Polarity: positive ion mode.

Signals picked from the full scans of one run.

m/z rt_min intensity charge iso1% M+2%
338.338 16.68 2.3e1 - - -
602.562 16.68 4.8e1 1 60 -
279.161 16.68 4.5e1 - - -
129.988 16.68 3.6e1 - - -
623.615 16.68 3.0e1 - - -
575.524 16.68 2.8e1 - - -
397.312 16.68 2.2e1 - - -
698.655 16.68 2.1e1 - - -
546.497 16.68 2.0e1 - - -
515.355 16.68 2.0e1 - - -
731.726 16.68 1.7e1 - - -
620.603 16.69 6.7e1 - - -
678.681 16.69 3.2e1 - - -
430.910 16.69 2.9e1 - - -
197.974 16.69 1.5e1 - - -
150.027 16.69 1.5e1 - - -
595.593 16.70 4.1e1 - - -
616.575 16.70 3.6e1 - - -
692.695 16.70 3.1e1 - - -
167.037 16.70 3.0e1 - - -
615.140 16.70 2.7e1 - - -
519.461 16.70 1.6e1 - - -
415.276 16.71 6.1e1 - - -
436.344 16.71 4.5e1 - - -
588.547 16.71 3.9e1 - - -
616.138 16.71 2.2e1 - - -
537.907 16.71 1.4e1 - - -
618.580 16.72 5.1e1 - - -
182.189 16.72 3.1e1 - - -
633.593 16.72 2.9e1 - - -
598.624 16.72 2.5e1 - - -
700.653 16.72 2.1e1 - - -
783.581 16.73 5.7e1 1 59 -
371.314 16.73 3.8e1 - - -
637.646 16.73 3.0e1 - - -
551.526 16.73 2.8e1 - - -
567.571 16.73 2.3e1 - - -
681.707 16.73 1.5e1 - - -
604.583 16.73 5.2e1 - - -
624.630 16.73 3.8e1 - - -
628.566 16.73 3.5e1 - - -
565.539 16.73 3.1e1 - - -
523.490 16.73 2.7e1 - - -
217.107 16.73 2.6e1 - - -
549.502 16.73 2.5e1 - - -
469.913 16.73 2.3e1 - - -
665.668 16.73 2.0e1 - - -
480.444 16.73 1.4e1 - - -
596.595 16.74 5.3e1 - - -
607.596 16.74 4.4e1 - - -
652.673 16.74 3.4e1 - - -
399.302 16.74 2.9e1 - - -
539.532 16.74 2.4e1 - - -
561.500 16.74 2.4e1 - - -
638.203 16.74 2.2e1 - - -
520.474 16.74 2.1e1 - - -
624.197 16.75 3.9e1 - - -
631.597 16.75 2.8e1 - - -
670.628 16.75 2.7e1 1 63 -
656.594 16.75 2.5e1 - - -
471.325 16.75 2.2e1 - - -
687.644 16.75 2.1e1 - - -
401.934 16.75 1.6e1 - - -
773.796 16.75 1.5e1 - - -
508.930 16.75 1.5e1 - - -
629.566 16.76 3.1e1 - - -
542.554 16.76 2.2e1 - - -
355.273 16.76 1.7e1 - - -
610.604 16.77 6.0e1 - - -
265.962 16.77 5.9e1 - - -
714.690 16.77 2.5e1 - - -
365.888 16.77 1.5e1 - - -
622.613 16.78 6.2e1 - - -
582.584 16.78 5.7e1 - - -
158.965 16.78 5.0e1 - - -
616.563 16.78 4.1e1 - - -
581.575 16.78 3.6e1 - - -
623.630 16.78 3.3e1 - - -
526.524 16.78 3.2e1 - - -
675.653 16.78 2.5e1 - - -
102.127 16.78 2.4e1 - - -
541.541 16.78 2.0e1 - - -
742.697 16.78 1.7e1 - - -
383.274 16.78 1.5e1 - - -
626.207 16.78 1.4e1 - - -
569.845 16.78 1.3e1 - - -
648.628 16.79 6.8e1 - - -
636.635 16.79 6.3e1 - - -
702.675 16.79 3.3e1 - - -
615.551 16.79 3.1e1 - - -
304.972 16.79 2.7e1 - - -
575.525 16.79 2.7e1 - - -
679.694 16.79 2.7e1 - - -
537.513 16.79 2.5e1 - - -
587.519 16.79 2.4e1 - - -
521.475 16.79 1.9e1 - - -
510.504 16.79 2.3e1 - - -
498.490 16.79 2.1e1 - - -
712.662 16.79 1.9e1 - - -
638.644 16.80 4.8e1 1 34 -
585.509 16.80 2.3e1 - - -
632.598 16.81 5.7e1 - - -
273.167 16.81 4.9e1 - - -
565.551 16.81 3.0e1 - - -
401.941 16.81 1.7e1 - - -
603.405 16.81 1.6e1 - - -
197.973 16.81 1.5e1 - - -
821.531 16.81 1.3e1 - - -
540.548 16.82 4.2e1 - - -
688.675 16.82 4.0e1 - - -
563.530 16.82 3.0e1 - - -
487.352 16.82 2.2e1 - - -
720.723 16.82 2.0e1 - - -
229.139 16.83 3.6e1 - - -
549.511 16.83 2.6e1 - - -
701.670 16.83 1.8e1 - - -
173.078 16.83 1.6e1 - - -
728.707 16.83 1.5e1 - - -
124.088 16.83 1.3e1 - - -
614.561 16.84 3.4e1 - - -
732.745 16.84 2.6e1 - - -
508.475 16.84 2.6e1 - - -
618.591 16.84 6.0e1 - - -
534.489 16.84 3.1e1 - - -
521.482 16.84 2.0e1 - - -
494.467 16.84 1.8e1 - - -
571.495 16.84 1.6e1 - - -
664.662 16.85 5.1e1 - - -
630.584 16.85 4.7e1 - - -
568.568 16.85 4.6e1 - - -
621.597 16.85 4.4e1 - - -
706.700 16.85 3.1e1 - - -
574.517 16.85 2.9e1 - - -
547.502 16.85 2.4e1 - - -
594.588 16.86 6.7e1 - - -
441.299 16.86 4.8e1 - - -
650.658 16.86 4.7e1 - - -
554.563 16.86 4.4e1 - - -
567.558 16.86 3.5e1 - - -
558.486 16.86 2.0e1 - - -
691.696 16.86 2.0e1 - - -
571.606 16.86 1.4e1 - - -
624.635 16.87 4.9e1 - - -
552.541 16.87 4.5e1 - - -
690.674 16.87 3.8e1 - - -
611.637 16.87 3.3e1 - - -
649.630 16.87 3.3e1 - - -
642.589 16.87 3.2e1 - - -
645.601 16.87 2.9e1 - - -
601.540 16.87 2.3e1 - - -
301.152 16.87 1.4e1 - - -
509.483 16.87 1.3e1 - - -
632.604 16.88 5.9e1 - - -
646.617 16.88 5.6e1 - - -
550.532 16.88 5.0e1 - - -
630.593 16.88 4.7e1 - - -
581.570 16.88 3.8e1 - - -
539.525 16.88 3.1e1 - - -
512.511 16.88 2.8e1 - - -
655.611 16.88 2.1e1 - - -
506.465 16.88 1.8e1 - - -
523.498 16.88 1.8e1 - - -
427.287 16.89 4.4e1 - - -
635.620 16.89 4.4e1 - - -
591.557 16.89 3.7e1 - - -
229.145 16.89 3.5e1 - - -
621.433 16.89 3.5e1 - - -
704.696 16.89 3.0e1 - - -
821.527 16.89 2.4e1 - - -
493.446 16.89 1.3e1 - - -
582.592 16.90 6.7e1 - - -
604.580 16.90 5.6e1 - - -
638.657 16.90 4.7e1 - - -
524.510 16.90 4.6e1 - - -
579.551 16.90 4.0e1 - - -
496.479 16.90 2.8e1 - - -
670.626 16.90 2.7e1 - - -
721.576 16.90 2.5e1 - - -
625.628 16.90 2.4e1 - - -
149.024 16.90 1.7e1 - - -
612.640 16.90 1.7e1 - - -
589.535 16.90 3.2e1 - - -
551.528 16.90 2.7e1 - - -
651.662 16.90 2.6e1 - - -
719.718 16.90 1.7e1 - - -
511.492 16.90 1.6e1 - - -
554.420 16.90 1.5e1 - - -
636.637 16.91 5.8e1 - - -
540.537 16.91 4.5e1 - - -
609.595 16.91 4.3e1 - - -
550.177 16.91 4.1e1 - - -
599.522 16.91 2.9e1 - - -
552.180 16.91 2.6e1 - - -
146.983 16.91 2.5e1 - - -
544.126 16.91 2.2e1 - - -
544.484 16.91 2.1e1 - - -
543.465 16.91 1.5e1 - - -
359.236 16.91 1.5e1 - - -
543.112 16.92 5.4e1 - - -
590.554 16.92 4.9e1 - - -
693.654 16.92 2.7e1 - - -
553.536 16.92 2.7e1 - - -
564.203 16.92 2.3e1 - - -
639.566 16.92 2.3e1 - - -
551.173 16.92 2.2e1 - - -
555.558 16.92 2.1e1 - - -
557.091 16.92 1.6e1 - - -
566.564 16.93 5.9e1 - - -
229.138 16.93 3.5e1 - - -
510.493 16.93 3.4e1 - - -
362.922 16.93 3.0e1 - - -
559.495 16.93 2.1e1 - - -
664.654 16.94 5.4e1 - - -
538.519 16.94 4.2e1 1 56 -
595.588 16.94 3.6e1 - - -
629.566 16.94 3.0e1 - - -
534.502 16.94 2.5e1 - - -
102.127 16.94 2.4e1 - - -
671.622 16.94 1.8e1 - - -
644.603 16.95 5.5e1 - - -
597.601 16.95 3.4e1 - - -
572.510 16.95 2.4e1 - - -
549.512 16.95 2.4e1 - - -
515.353 16.95 2.2e1 - - -
523.489 16.95 2.1e1 - - -
482.466 16.95 1.5e1 - - -
576.542 16.95 5.8e1 - - -
624.642 16.95 4.4e1 - - -
588.542 16.95 4.3e1 - - -
688.665 16.95 4.1e1 - - -
512.507 16.95 3.6e1 - - -
399.308 16.95 3.5e1 - - -
603.551 16.95 3.3e1 - - -
686.652 16.95 3.2e1 - - -
566.887 16.95 1.5e1 - - -
662.646 16.96 5.7e1 1 61 -
550.524 16.96 4.9e1 - - -
628.569 16.96 3.7e1 - - -
631.591 16.96 3.4e1 - - -
689.664 16.96 3.0e1 - - -
589.548 16.96 3.0e1 - - -
547.491 16.96 2.0e1 - - -
621.600 16.97 3.7e1 - - -
526.523 16.97 3.6e1 - - -
548.504 16.97 3.3e1 - - -
614.555 16.97 3.0e1 - - -
666.704 16.97 3.0e1 - - -
492.444 16.97 1.6e1 - - -
676.662 16.98 5.3e1 - - -
632.613 16.98 4.7e1 - - -
430.911 16.98 4.5e1 - - -
574.527 16.98 3.6e1 - - -
609.603 16.98 3.5e1 - - -
540.543 16.98 3.4e1 - - -
623.631 16.98 2.9e1 - - -
563.535 16.98 2.8e1 - - -
598.624 16.98 2.3e1 - - -
521.471 16.98 1.9e1 - - -
514.523 16.98 1.8e1 - - -
504.441 16.98 1.4e1 - - -
498.892 16.98 1.4e1 - - -
568.576 16.99 6.2e1 - - -
608.609 16.99 6.0e1 - - -
644.614 16.99 4.5e1 - - -
652.662 16.99 4.3e1 - - -
554.557 16.99 3.6e1 - - -
215.125 16.99 3.4e1 - - -
641.575 16.99 3.2e1 - - -
520.476 16.99 2.2e1 - - -
146.979 16.99 2.0e1 - - -
657.596 16.99 2.0e1 - - -
528.547 16.99 1.9e1 - - -
542.556 16.99 1.8e1 - - -
732.742 16.99 1.7e1 - - -
508.919 16.99 1.3e1 - - -
636.633 17.00 5.0e1 - - -
399.303 17.00 4.6e1 - - -
607.592 17.00 4.4e1 - - -
611.626 17.00 2.8e1 - - -
469.923 17.00 2.4e1 - - -
471.335 17.00 2.0e1 - - -
654.576 17.00 1.7e1 - - -
632.604 17.01 4.8e1 - - -
658.615 17.01 4.3e1 - - -
621.611 17.01 3.7e1 - - -
549.502 17.01 2.7e1 - - -
544.476 17.01 2.0e1 - - -
702.213 17.01 5.6e1 - - -
569.573 17.01 2.0e1 - - -
506.466 17.01 1.7e1 - - -
619.430 17.01 1.7e1 - - -
625.647 17.01 1.3e1 - - -
593.394 17.02 3.7e1 - - -
182.187 17.03 2.4e1 - - -
312.175 17.03 2.3e1 - - -
254.246 17.04 6.5e1 - - -
304.303 17.04 4.6e1 - - -
175.148 17.04 4.1e1 - - -
599.505 17.04 3.3e1 - - -
821.520 17.04 2.7e1 - - -
343.312 17.04 2.1e1 - - -
282.279 17.05 5.8e1 - - -
193.161 17.05 5.4e1 - - -
431.320 17.05 5.2e1 - - -
342.418 17.05 5.1e1 - - -
221.175 17.05 2.8e1 - - -
779.489 17.05 2.4e1 - - -
679.696 17.06 4.5e1 - - -
390.298 17.06 3.6e1 - - -
249.171 17.06 3.4e1 - - -
700.669 17.06 2.8e1 - - -
626.548 17.06 2.6e1 - - -
193.159 17.06 4.7e1 - - -
571.479 17.06 2.5e1 - - -
575.532 17.07 2.3e1 - - -
689.676 17.08 2.2e1 - - -
252.180 17.08 1.5e1 - - -
672.637 17.09 4.5e1 - - -
427.302 17.09 2.7e1 - - -
554.552 17.10 4.0e1 - - -
668.614 17.10 3.4e1 - - -
427.287 17.10 3.2e1 - - -
326.876 17.10 2.4e1 - - -
632.612 17.11 6.4e1 - - -
582.590 17.11 5.9e1 - - -
637.632 17.11 4.2e1 - - -
531.391 17.11 3.7e1 - - -
625.649 17.11 3.1e1 - - -
553.541 17.11 3.0e1 - - -
496.481 17.11 2.8e1 - - -
512.516 17.11 2.6e1 - - -
731.722 17.11 2.2e1 - - -
552.546 17.12 6.1e1 - - -
690.677 17.12 5.9e1 - - -
609.607 17.12 5.6e1 - - -
616.570 17.12 5.6e1 - - -
644.599 17.12 4.9e1 - - -
600.539 17.12 3.8e1 - - -
589.547 17.12 3.3e1 - - -
669.590 17.12 3.1e1 - - -
575.524 17.12 3.1e1 - - -
643.590 17.12 3.0e1 - - -
556.568 17.12 2.7e1 - - -
393.294 17.12 2.3e1 - - -
705.692 17.12 2.2e1 - - -
399.303 17.12 4.8e1 - - -
656.605 17.12 4.2e1 - - -
102.129 17.12 3.2e1 - - -
597.599 17.12 3.2e1 - - -
304.974 17.12 2.9e1 - - -
544.477 17.12 1.6e1 - - -
633.602 17.13 4.7e1 - - -
642.590 17.13 4.1e1 - - -
698.648 17.13 4.1e1 - - -
551.525 17.13 4.0e1 - - -
702.699 17.13 3.8e1 - - -
860.599 17.13 3.1e1 - - -
498.493 17.13 2.7e1 - - -
464.376 17.13 2.4e1 - - -
671.631 17.13 2.4e1 - - -
525.511 17.13 2.2e1 - - -
527.530 17.13 2.0e1 - - -
103.956 17.13 1.9e1 - - -
812.777 17.13 1.3e1 - - -
638.650 17.14 5.3e1 - - -
629.559 17.14 4.9e1 - - -
546.501 17.14 4.3e1 - - -
716.689 17.14 4.0e1 - - -
631.597 17.14 3.3e1 - - -
696.642 17.14 3.2e1 - - -
575.411 17.14 3.0e1 - - -
559.487 17.14 2.7e1 - - -
736.747 17.14 2.2e1 - - -
391.284 17.14 2.0e1 - - -
508.926 17.14 1.3e1 - - -
595.589 17.15 5.9e1 - - -
602.553 17.15 5.5e1 - - -
536.515 17.15 5.5e1 - - -
674.654 17.15 5.4e1 - - -
273.167 17.15 4.9e1 - - -
560.511 17.15 4.5e1 - - -
617.578 17.15 4.1e1 - - -
651.648 17.15 4.1e1 - - -
565.539 17.15 3.8e1 - - -
510.488 17.15 3.5e1 - - -
570.584 17.15 3.0e1 - - -
611.632 17.15 2.9e1 - - -
498.894 17.15 2.6e1 - - -
217.106 17.15 2.1e1 - - -
471.331 17.15 1.7e1 - - -
413.265 17.16 6.6e1 - - -
663.654 17.16 4.2e1 - - -
859.602 17.16 4.2e1 - - -
583.590 17.16 3.3e1 - - -
566.888 17.16 2.3e1 - - -
440.951 17.16 1.7e1 - - -
259.154 17.16 1.6e1 - - -
705.804 17.16 1.6e1 - - -
522.496 17.17 4.2e1 - - -
539.522 17.17 3.9e1 - - -
